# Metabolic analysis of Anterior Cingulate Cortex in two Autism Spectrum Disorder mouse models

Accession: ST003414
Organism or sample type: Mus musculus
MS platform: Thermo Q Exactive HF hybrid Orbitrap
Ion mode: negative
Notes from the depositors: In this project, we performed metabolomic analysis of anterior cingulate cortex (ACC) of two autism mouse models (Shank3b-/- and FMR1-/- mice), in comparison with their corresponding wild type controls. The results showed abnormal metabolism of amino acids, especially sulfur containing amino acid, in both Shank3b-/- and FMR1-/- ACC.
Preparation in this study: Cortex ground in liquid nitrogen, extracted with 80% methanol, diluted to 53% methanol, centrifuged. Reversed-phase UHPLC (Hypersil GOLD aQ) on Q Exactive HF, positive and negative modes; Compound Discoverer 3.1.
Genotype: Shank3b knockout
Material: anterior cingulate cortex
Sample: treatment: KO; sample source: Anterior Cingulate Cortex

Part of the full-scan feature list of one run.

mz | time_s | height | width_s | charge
249.150 | 714 | 1.3e5 | 4 | -
299.777 | 714 | 1.1e5 | 106 | -
333.208 | 714 | 5.0e5 | 4 | 1
315.198 | 714 | 4.9e5 | 4 | 1
115.944 | 714 | 3.3e5 | 3 | -
309.172 | 714 | 1.1e5 | 4 | -
233.119 | 715 | 2.3e5 | 4 | -
187.134 | 715 | 1.9e5 | 9 | -
234.821 | 716 | 1.1e5 | 53 | -
229.182 | 716 | 1.8e5 | 4 | -
427.204 | 717 | 1.7e5 | 18 | 1
314.786 | 717 | 1.2e5 | 48 | -
316.780 | 717 | 6.9e5 | 54 | -
377.201 | 717 | 5.0e5 | 4 | 1
349.203 | 717 | 3.1e5 | 6 | 1
377.234 | 717 | 1.6e5 | 5 | 1
440.163 | 717 | 1.4e5 | 5 | -
327.219 | 717 | 1.2e5 | 15 | -
270.208 | 718 | 3.6e5 | 4 | 1
1211.810 | 718 | 1.2e5 | 5 | 2
279.128 | 718 | 1.2e5 | 4 | -
260.861 | 718 | 4.0e5 | 106 | -
222.023 | 718 | 1.9e5 | 71 | -
242.851 | 719 | 3.0e5 | 60 | 1
506.198 | 719 | 6.7e5 | 4 | 1
283.192 | 719 | 2.4e5 | 7 | 1
317.780 | 719 | 2.3e5 | 50 | -
116.907 | 719 | 1.9e5 | 10 | -
196.027 | 719 | 1.8e5 | 68 | -
258.865 | 719 | 1.3e5 | 102 | -
115.900 | 719 | 2.8e5 | 2 | -
115.916 | 719 | 2.0e5 | 17 | -
160.974 | 719 | 1.2e5 | 4 | -
307.043 | 720 | 6.2e5 | 73 | -
115.943 | 720 | 4.2e5 | 8 | 1
420.252 | 720 | 2.4e5 | 4 | 1
274.877 | 720 | 2.0e5 | 55 | -
309.038 | 720 | 1.1e5 | 45 | -
245.176 | 720 | 2.0e5 | 5 | -
259.865 | 720 | 1.3e5 | 53 | -
264.034 | 721 | 5.1e5 | 74 | -
375.220 | 721 | 1.8e5 | 15 | -
308.042 | 721 | 1.7e5 | 63 | -
144.924 | 721 | 1.3e5 | 116 | -
143.926 | 721 | 4.1e5 | 225 | -
325.149 | 721 | 3.4e5 | 10 | -
119.925 | 721 | 1.9e5 | 140 | -
265.031 | 722 | 3.6e5 | 72 | -
1133.271 | 722 | 1.8e5 | 3 | -
367.213 | 722 | 1.6e5 | 5 | -
1309.817 | 722 | 1.1e5 | 3 | -
249.117 | 723 | 1.9e5 | 4 | -
755.012 | 723 | 1.4e5 | 2 | -
1133.020 | 723 | 1.2e5 | 5 | 2
288.035 | 723 | 1.8e5 | 66 | -
295.192 | 723 | 1.1e5 | 4 | -
217.855 | 724 | 1.2e6 | 105 | -
199.852 | 724 | 3.5e5 | 150 | -
352.223 | 724 | 1.2e5 | 9 | -
141.929 | 724 | 8.8e5 | 248 | -
243.959 | 724 | 8.1e5 | 83 | -
241.182 | 724 | 4.1e5 | 5 | 1
115.943 | 724 | 3.7e5 | 6 | -
304.053 | 724 | 3.2e5 | 64 | -
562.126 | 724 | 2.2e5 | 4 | 1
599.103 | 724 | 2.2e5 | 5 | -
319.065 | 724 | 1.8e5 | 53 | -
202.950 | 724 | 1.6e5 | 240 | -
457.205 | 724 | 1.6e5 | 5 | -
587.192 | 724 | 1.4e5 | 4 | -
278.925 | 724 | 1.2e5 | 115 | -
137.892 | 724 | 1.1e5 | 23 | -
431.172 | 725 | 1.3e6 | 5 | 1
136.892 | 725 | 8.9e5 | 178 | -
485.092 | 725 | 8.3e5 | 4 | 1
111.297 | 725 | 7.9e5 | 5 | -
511.089 | 725 | 7.7e5 | 4 | 1
555.096 | 725 | 4.2e5 | 5 | 1
499.178 | 725 | 4.1e5 | 4 | 1
309.172 | 725 | 3.7e5 | 4 | -
585.018 | 725 | 3.6e5 | 4 | 1
135.895 | 725 | 3.3e5 | 132 | -
111.300 | 725 | 3.3e5 | 5 | -
498.181 | 725 | 3.2e5 | 4 | -
1165.296 | 725 | 3.2e5 | 5 | 2
611.015 | 725 | 3.1e5 | 4 | 1
265.109 | 725 | 2.6e5 | 4 | -
320.062 | 725 | 2.5e5 | 54 | -
258.971 | 725 | 2.4e5 | 55 | -
554.099 | 725 | 2.3e5 | 5 | -
162.935 | 725 | 2.2e5 | 121 | -
1165.044 | 725 | 2.2e5 | 5 | 2
111.548 | 725 | 2.1e5 | 5 | -
510.092 | 725 | 2.1e5 | 4 | -
421.144 | 725 | 2.0e5 | 4 | -
245.955 | 725 | 2.0e5 | 93 | -
598.107 | 725 | 1.8e5 | 4 | -
586.195 | 725 | 1.4e5 | 4 | -
542.189 | 725 | 1.4e5 | 3 | -
543.185 | 725 | 1.3e5 | 4 | -
